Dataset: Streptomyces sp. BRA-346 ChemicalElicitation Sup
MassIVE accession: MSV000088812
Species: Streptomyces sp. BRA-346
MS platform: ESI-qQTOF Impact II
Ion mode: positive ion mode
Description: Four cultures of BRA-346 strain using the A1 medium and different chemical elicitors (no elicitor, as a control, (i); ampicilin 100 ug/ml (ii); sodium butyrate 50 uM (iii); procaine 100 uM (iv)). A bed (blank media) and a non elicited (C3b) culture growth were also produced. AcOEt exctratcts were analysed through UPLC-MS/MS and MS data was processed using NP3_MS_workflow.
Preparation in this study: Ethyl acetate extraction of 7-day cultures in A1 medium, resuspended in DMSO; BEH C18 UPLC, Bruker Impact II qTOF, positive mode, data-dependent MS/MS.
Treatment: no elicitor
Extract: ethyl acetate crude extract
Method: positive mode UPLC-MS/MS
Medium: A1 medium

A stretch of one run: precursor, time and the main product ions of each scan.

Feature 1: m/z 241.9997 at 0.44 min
BEGIN PEAKS
84.961/6.59
105.004/4.65
108.961/3.78
134.998/5.30
153.009/26.81
154.009/4.97
162.994/29.61
163.995/11.57
164.993/6.16
181.004/4.11
182.965/8.33
190.987/4.76
200.974/9.95
202.962/3.78
218.983/100.00
219.983/17.08
220.980/9.95
END PEAKS

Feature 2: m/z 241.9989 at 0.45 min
BEGIN PEAKS
80.967/2.69
84.959/4.96
108.963/3.70
126.974/5.92
135.002/3.05
153.009/13.51
155.007/3.65
162.994/36.77
163.995/5.08
164.991/5.32
182.962/3.17
190.988/6.34
198.996/3.88
200.974/4.06
201.973/3.88
218.984/100.00
219.984/20.62
220.981/22.06
END PEAKS

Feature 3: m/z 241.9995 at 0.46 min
BEGIN PEAKS
82.983/2.56
84.962/1.92
123.013/3.76
126.973/1.97
134.998/2.09
144.981/2.05
153.009/18.54
154.010/4.66
162.993/28.76
163.994/4.02
164.990/2.82
182.962/4.79
190.989/6.88
200.972/3.42
218.982/100.00
219.984/22.60
220.981/13.96
241.998/2.22
END PEAKS

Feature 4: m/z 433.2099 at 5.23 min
BEGIN PEAKS
83.049/26.79
87.055/33.32
97.066/47.06
97.102/62.73
149.000/26.79
166.026/82.35
168.024/28.76
194.119/42.48
205.059/28.09
212.130/53.58
222.089/100.00
224.091/31.37
291.107/31.37
415.199/39.87
END PEAKS

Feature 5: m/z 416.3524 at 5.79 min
BEGIN PEAKS
84.045/5.05
98.097/14.89
100.038/5.45
215.102/26.59
416.353/100.00
END PEAKS

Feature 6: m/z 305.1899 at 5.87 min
BEGIN PEAKS
79.022/30.27
81.018/1.32
86.097/22.68
87.102/1.11
98.096/1.32
114.092/2.49
154.160/4.78
182.154/2.49
199.182/2.78
227.176/100.00
228.179/8.97
END PEAKS

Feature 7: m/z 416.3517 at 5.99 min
BEGIN PEAKS
98.097/11.49
416.352/100.00
END PEAKS

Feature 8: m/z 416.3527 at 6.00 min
BEGIN PEAKS
98.096/11.21
416.352/100.00
END PEAKS

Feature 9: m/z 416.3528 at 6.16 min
BEGIN PEAKS
98.096/9.41
416.353/100.00
END PEAKS

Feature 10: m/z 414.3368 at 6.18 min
BEGIN PEAKS
98.096/13.02
414.336/100.00
END PEAKS

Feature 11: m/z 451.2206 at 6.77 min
BEGIN PEAKS
60.045/16.53
87.056/7.77
97.065/8.92
97.102/14.38
112.038/9.75
125.096/7.77
166.027/76.03
168.024/15.37
186.066/8.10
202.144/19.51
205.063/17.52
212.128/14.88
222.089/100.00
224.088/9.09
230.138/27.61
291.108/9.59
433.211/9.26
435.203/11.24
END PEAKS

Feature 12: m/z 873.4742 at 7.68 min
BEGIN PEAKS
168.042/21.06
170.039/5.81
196.133/19.57
213.159/6.70
214.143/17.30
224.104/17.96
226.101/4.09
275.115/4.57
401.220/63.53
402.223/13.12
403.217/17.55
419.230/100.00
420.233/21.80
421.228/29.47
437.241/99.61
438.244/20.86
439.238/28.08
440.241/4.12
END PEAKS

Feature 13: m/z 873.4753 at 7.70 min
BEGIN PEAKS
168.042/20.78
170.039/5.39
196.133/20.15
213.159/7.53
214.143/17.19
224.105/17.50
226.102/4.65
275.115/4.85
293.125/4.36
401.220/65.53
402.223/13.85
403.218/18.20
419.230/100.00
420.234/22.07
421.228/28.52
437.241/99.80
438.244/20.70
439.238/28.52
END PEAKS

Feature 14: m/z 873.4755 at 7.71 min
BEGIN PEAKS
168.042/20.65
170.039/4.35
196.133/18.99
213.159/6.20
214.144/16.54
224.104/16.93
226.102/3.91
275.115/3.87
401.220/61.52
402.223/13.10
403.218/16.44
419.231/99.41
420.234/21.06
421.228/29.49
437.241/100.00
438.244/20.84
439.239/28.37
440.241/4.07
END PEAKS

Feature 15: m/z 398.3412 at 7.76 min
BEGIN PEAKS
98.096/13.13
398.341/100.00
END PEAKS

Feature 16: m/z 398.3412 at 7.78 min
BEGIN PEAKS
98.096/12.17
398.341/100.00
END PEAKS

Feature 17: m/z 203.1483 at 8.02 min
BEGIN PEAKS
91.054/11.39
93.057/3.73
94.065/2.98
106.065/2.13
115.051/1.81
117.057/6.23
118.064/10.06
122.059/1.86
131.074/3.19
134.095/8.73
138.079/2.77
139.090/1.97
142.067/1.92
146.096/100.00
158.098/1.92
168.079/2.87
174.126/21.18
END PEAKS

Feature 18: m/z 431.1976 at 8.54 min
BEGIN PEAKS
69.033/1.19
92.050/3.09
105.071/1.66
117.043/3.35
119.061/8.13
133.065/26.34
134.070/1.73
166.125/1.33
195.092/18.64
196.093/2.66
196.135/1.84
220.086/100.00
221.090/7.92
237.114/1.30
238.117/1.19
313.151/2.23
399.249/1.44
431.198/62.26
END PEAKS

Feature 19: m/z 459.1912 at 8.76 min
BEGIN PEAKS
84.046/5.47
100.040/11.07
140.070/6.01
174.127/5.87
255.079/5.60
259.150/5.60
286.099/5.33
304.095/11.47
459.190/100.00
END PEAKS

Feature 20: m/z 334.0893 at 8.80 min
BEGIN PEAKS
202.077/0.96
203.085/0.72
215.087/1.27
231.080/0.91
242.072/1.74
244.111/1.79
245.043/1.09
247.057/11.95
248.061/1.11
273.059/1.78
274.044/6.80
275.052/1.33
283.098/2.30
286.069/1.05
301.053/0.93
316.077/1.16
318.058/0.73
334.089/100.00
END PEAKS

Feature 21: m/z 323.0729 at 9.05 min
BEGIN PEAKS
190.078/4.16
191.085/25.32
202.078/8.31
215.085/17.82
218.073/7.75
219.077/5.67
229.063/7.56
247.075/11.46
258.070/4.35
271.074/15.69
272.083/36.52
273.088/4.53
274.065/5.35
275.069/100.00
276.075/36.33
277.076/4.53
290.092/15.81
308.049/6.55
END PEAKS

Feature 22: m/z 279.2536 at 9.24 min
BEGIN PEAKS
55.055/6.46
70.039/3.65
98.098/3.86
128.144/8.14
130.160/15.12
155.154/7.92
197.176/10.85
279.253/100.00
END PEAKS

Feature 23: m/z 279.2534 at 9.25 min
BEGIN PEAKS
98.096/10.22
125.107/8.47
128.143/8.03
130.158/6.86
155.154/4.82
197.177/15.19
279.253/100.00
END PEAKS

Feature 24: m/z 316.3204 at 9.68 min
BEGIN PEAKS
70.065/1.88
88.075/4.89
106.085/10.37
316.320/100.00
END PEAKS

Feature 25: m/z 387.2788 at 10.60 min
BEGIN PEAKS
158.096/1.66
174.126/1.06
184.110/4.98
198.128/14.97
199.135/38.89
200.138/3.20
214.159/12.92
215.164/1.41
315.188/1.92
329.199/1.40
342.206/3.33
355.216/2.88
356.222/2.59
357.231/12.70
358.234/2.34
371.247/9.00
372.253/2.00
387.278/100.00
END PEAKS

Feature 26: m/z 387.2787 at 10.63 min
BEGIN PEAKS
157.089/1.30
171.104/1.02
184.112/5.85
198.127/14.14
199.135/31.96
200.138/4.05
214.158/13.89
215.161/2.25
315.186/1.76
341.199/1.30
342.207/2.92
355.216/4.86
356.224/3.59
357.231/14.47
358.234/2.55
371.248/13.18
372.252/3.21
387.278/100.00
END PEAKS

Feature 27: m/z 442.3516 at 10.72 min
BEGIN PEAKS
85.102/8.57
89.059/4.23
91.052/1.94
93.070/2.40
94.070/1.73
121.064/14.64
133.085/6.84
165.090/7.24
174.127/3.06
177.112/2.86
209.119/1.68
271.152/100.00
272.156/11.07
425.326/3.47
442.348/1.84
END PEAKS

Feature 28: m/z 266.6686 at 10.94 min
BEGIN PEAKS
91.053/26.95
93.056/14.92
134.096/32.52
135.057/7.35
180.074/8.02
187.070/9.36
203.095/20.94
211.107/100.00
231.125/12.25
259.120/9.36
END PEAKS

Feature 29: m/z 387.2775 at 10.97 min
BEGIN PEAKS
158.096/0.96
184.111/3.27
198.126/8.76
199.135/16.97
200.138/3.01
214.159/5.56
315.183/1.13
329.202/1.60
341.208/1.27
342.207/3.69
343.215/1.10
355.218/1.22
356.225/1.43
357.231/18.60
358.234/2.59
371.247/5.55
372.252/1.60
387.278/100.00
END PEAKS

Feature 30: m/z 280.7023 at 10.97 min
BEGIN PEAKS
117.057/4.17
130.065/3.51
131.074/3.00
143.072/3.32
144.079/6.20
156.080/2.13
158.097/8.31
170.096/2.13
171.103/2.65
172.111/3.82
173.120/2.06
174.128/3.39
184.111/2.97
186.127/2.49
194.143/100.00
195.145/3.19
200.141/3.23
280.703/26.46
END PEAKS

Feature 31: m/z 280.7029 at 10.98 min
BEGIN PEAKS
117.057/3.11
130.066/2.18
131.073/2.55
143.073/2.28
144.080/4.21
157.088/2.63
158.096/9.30
170.097/2.00
171.104/3.12
172.112/2.28
173.119/2.20
174.127/5.73
184.112/3.70
186.127/2.78
194.143/100.00
195.146/2.50
200.142/2.71
280.703/38.06
END PEAKS

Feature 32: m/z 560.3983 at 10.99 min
BEGIN PEAKS
199.135/2.34
214.158/17.37
215.160/1.74
371.247/7.67
372.253/4.65
387.279/100.00
388.282/27.76
389.284/1.47
544.367/22.55
545.370/6.16
560.398/45.02
END PEAKS

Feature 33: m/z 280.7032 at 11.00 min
BEGIN PEAKS
117.057/3.50
130.066/3.34
131.072/3.66
143.073/2.59
144.080/4.25
157.089/2.73
158.096/10.47
170.096/2.64
171.104/3.16
172.111/3.22
173.119/2.07
174.127/5.13
184.111/3.50
186.128/1.95
194.143/100.00
195.147/3.05
200.142/2.19
280.703/36.33
END PEAKS

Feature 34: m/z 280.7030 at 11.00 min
BEGIN PEAKS
117.057/3.59
130.065/3.64
131.073/3.34
143.073/2.81
144.080/3.97
157.088/2.63
158.096/10.07
171.104/2.97
172.112/1.94
174.127/4.83
184.111/4.03
186.127/2.35
194.143/100.00
195.146/3.47
200.143/2.24
214.158/2.09
273.189/1.83
280.702/39.77
END PEAKS

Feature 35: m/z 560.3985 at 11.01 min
BEGIN PEAKS
199.135/1.96
214.158/14.27
215.162/1.24
371.246/6.18
372.253/4.21
387.278/100.00
388.281/23.56
389.285/1.50
544.367/20.67
545.370/6.60
560.398/38.82
END PEAKS

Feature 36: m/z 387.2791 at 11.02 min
BEGIN PEAKS
158.097/0.89
184.111/2.99
185.116/0.89
198.128/7.31
199.135/22.58
200.138/1.90
214.160/4.91
215.161/0.94
329.201/1.73
341.200/1.28
342.208/3.95
356.219/2.15
357.232/19.80
358.236/4.10
371.247/5.01
372.231/1.46
372.254/2.37
387.278/100.00
END PEAKS

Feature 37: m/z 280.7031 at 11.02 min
BEGIN PEAKS
117.058/2.25
130.066/2.39
131.072/3.59
132.081/2.02
144.082/6.21
156.093/2.25
158.095/16.14
163.087/1.88
164.098/1.88
171.103/3.36
172.112/1.88
174.128/6.62
184.111/2.30
194.143/100.00
195.149/4.28
198.129/2.71
200.142/2.85
280.702/26.49
END PEAKS

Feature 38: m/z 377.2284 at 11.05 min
BEGIN PEAKS
57.070/11.04
100.076/15.52
156.138/100.00
157.141/4.31
END PEAKS

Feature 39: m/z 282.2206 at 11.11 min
BEGIN PEAKS
93.055/2.77
106.066/10.93
134.096/54.25
135.103/4.67
282.220/100.00
END PEAKS

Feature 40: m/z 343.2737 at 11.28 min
BEGIN PEAKS
92.050/2.35
120.047/1.99
160.063/14.97
161.069/3.86
173.070/24.56
174.077/2.53
174.127/18.65
343.273/100.00
END PEAKS

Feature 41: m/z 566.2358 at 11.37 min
BEGIN PEAKS
57.070/2.42
83.085/4.50
112.074/5.35
116.052/38.35
172.115/37.89
194.154/20.69
195.159/4.97
271.124/9.59
303.098/10.75
311.156/3.24
341.207/100.00
342.210/10.88
343.201/3.14
362.148/3.24
381.241/3.74
382.250/2.36
399.249/41.16
400.251/6.23
END PEAKS

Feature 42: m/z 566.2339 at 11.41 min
BEGIN PEAKS
57.071/5.10
83.085/3.90
95.050/4.45
112.075/7.42
116.053/50.39
172.115/49.90
173.119/3.52
174.126/8.16
194.154/22.17
195.161/8.16
221.018/5.94
229.083/3.52
271.123/7.14
303.101/7.23
341.207/100.00
342.210/15.95
381.242/4.45
399.250/39.53
END PEAKS

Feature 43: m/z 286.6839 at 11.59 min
BEGIN PEAKS
130.066/21.79
158.097/34.62
173.123/23.93
194.145/18.37
251.143/51.27
259.155/100.00
END PEAKS

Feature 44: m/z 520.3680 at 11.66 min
BEGIN PEAKS
132.079/1.29
134.097/1.78
174.127/100.00
175.130/7.76
347.247/56.10
348.250/11.80
349.253/1.27
520.370/1.19
END PEAKS

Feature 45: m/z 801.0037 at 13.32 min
BEGIN PEAKS
70.065/15.52
98.059/3.10
152.071/3.24
201.134/4.05
252.232/29.13
266.247/4.86
280.226/44.31
281.230/2.76
294.241/2.83
351.263/12.54
395.289/100.00
396.291/13.15
397.297/3.10
409.305/7.08
END PEAKS

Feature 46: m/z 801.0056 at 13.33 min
BEGIN PEAKS
70.066/14.39
152.073/4.14
252.231/29.98
253.239/4.52
254.158/2.64
266.243/2.94
280.226/49.73
281.227/4.30
294.240/3.99
351.262/15.75
352.268/2.64
365.281/2.49
395.289/100.00
396.295/13.04
409.306/9.42
END PEAKS

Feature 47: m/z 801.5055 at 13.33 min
BEGIN PEAKS
70.065/19.30
152.072/3.40
201.136/3.31
252.232/37.77
253.233/5.39
266.245/3.81
280.227/56.25
281.232/7.29
294.239/2.90
351.263/18.14
352.267/2.82
395.290/100.00
396.292/16.24
409.299/6.79
END PEAKS

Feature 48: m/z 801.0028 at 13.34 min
BEGIN PEAKS
70.065/25.20
152.067/4.08
252.231/37.82
253.234/11.08
266.247/3.85
280.226/64.75
281.229/7.70
351.262/10.74
395.289/100.00
396.298/11.20
409.308/10.74
END PEAKS

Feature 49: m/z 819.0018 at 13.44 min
BEGIN PEAKS
70.065/12.33
201.135/4.85
266.249/18.76
294.243/40.99
295.246/3.79
308.258/4.64
365.280/7.80
366.285/7.17
409.308/42.68
808.014/4.53
808.526/3.48
819.001/100.00
END PEAKS

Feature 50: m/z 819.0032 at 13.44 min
BEGIN PEAKS
70.065/7.12
152.072/4.27
201.137/3.15
266.246/24.05
294.243/34.30
295.245/3.67
308.257/3.30
365.277/10.49
366.288/3.45
409.306/44.12
410.305/4.35
423.321/5.39
807.970/4.79
808.014/4.27
808.514/9.14
809.019/3.52
809.989/3.97
819.002/100.00
END PEAKS

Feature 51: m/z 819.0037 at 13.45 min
BEGIN PEAKS
70.066/3.81
266.248/14.60
280.271/1.45
294.243/28.34
295.244/1.56
308.259/1.66
365.280/4.91
409.306/22.67
410.307/2.28
423.298/1.97
423.323/1.73
663.375/1.56
796.959/1.63
808.013/7.27
808.516/5.22
809.017/2.94
809.522/2.04
819.004/100.00
END PEAKS

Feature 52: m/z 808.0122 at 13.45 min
BEGIN PEAKS
70.065/11.47
98.060/2.56
152.070/3.04
201.134/2.35
266.248/30.86
280.260/2.09
294.242/55.52
295.245/5.35
308.258/4.17
365.279/15.91
366.283/1.48
409.304/100.00
410.308/16.86
411.308/2.35
423.323/6.65
502.301/3.04
799.477/1.91
END PEAKS

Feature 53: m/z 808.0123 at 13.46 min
BEGIN PEAKS
70.065/8.51
98.060/1.37
100.038/1.27
152.071/2.98
201.133/2.55
266.248/27.88
267.250/3.39
294.242/40.23
295.245/4.01
308.258/3.11
309.261/1.52
365.279/14.70
366.283/1.46
381.307/1.49
409.306/100.00
410.309/17.13
423.321/6.18
502.298/3.98
END PEAKS

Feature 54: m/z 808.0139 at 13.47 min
BEGIN PEAKS
70.065/11.18
98.060/1.92
152.070/2.75
201.133/1.55
266.247/29.44
267.250/4.20
294.241/53.56
295.245/6.44
308.257/2.04
365.278/15.26
366.283/3.29
381.310/1.38
409.305/100.00
410.309/12.98
423.319/4.01
502.296/3.39
799.018/1.97
808.015/2.48
END PEAKS

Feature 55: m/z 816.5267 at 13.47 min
BEGIN PEAKS
70.065/9.97
152.069/3.07
201.134/4.09
266.247/55.03
267.253/5.93
294.242/100.00
295.247/5.16
365.279/31.35
381.313/3.07
409.305/84.42
410.312/13.34
423.325/3.42
797.004/7.67
799.010/3.17
808.012/30.98
808.466/7.01
808.514/29.86
809.012/8.44
END PEAKS

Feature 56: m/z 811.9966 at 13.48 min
BEGIN PEAKS
70.065/21.59
152.068/6.67
155.082/4.67
201.137/7.87
266.248/56.93
294.242/100.00
295.243/12.13
308.259/7.60
365.282/25.85
366.281/8.26
409.305/96.68
410.312/20.00
411.314/6.27
423.335/5.47
801.997/4.40
811.995/42.68
END PEAKS

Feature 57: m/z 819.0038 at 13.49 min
BEGIN PEAKS
70.065/1.55
201.133/1.75
266.247/12.57
267.252/1.58
294.242/21.24
295.248/1.98
365.278/5.82
366.284/1.32
409.305/18.68
410.307/2.91
502.297/0.88
797.503/1.01
808.013/5.24
808.515/5.52
809.015/4.08
809.515/1.09
810.499/0.97
819.003/100.00
END PEAKS

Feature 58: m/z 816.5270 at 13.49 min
BEGIN PEAKS
70.065/6.48
201.134/4.23
266.247/56.15
267.252/5.13
294.242/100.00
295.247/8.06
365.278/25.66
409.305/85.55
410.312/8.83
423.320/3.92
796.995/4.19
799.005/5.63
799.509/4.59
807.958/4.10
808.015/40.31
808.512/30.62
809.016/11.66
809.993/5.81
END PEAKS

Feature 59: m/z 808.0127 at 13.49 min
BEGIN PEAKS
70.065/11.02
98.062/1.77
152.071/1.98
201.134/1.59
266.247/33.62
267.250/5.08
280.273/1.65
294.242/46.97
295.246/4.44
308.259/1.84
365.278/14.55
366.279/1.61
379.295/1.49
409.304/100.00
410.307/15.69
423.322/5.35
502.298/2.28
808.011/4.14
END PEAKS

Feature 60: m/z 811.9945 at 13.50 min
BEGIN PEAKS
70.065/22.89
201.136/7.01
266.247/46.36
267.251/5.44
280.262/7.15
294.242/69.68
295.245/13.45
308.259/14.16
365.278/30.76
366.276/6.29
409.305/100.00
410.307/23.18
423.323/14.88
808.011/5.72
END PEAKS
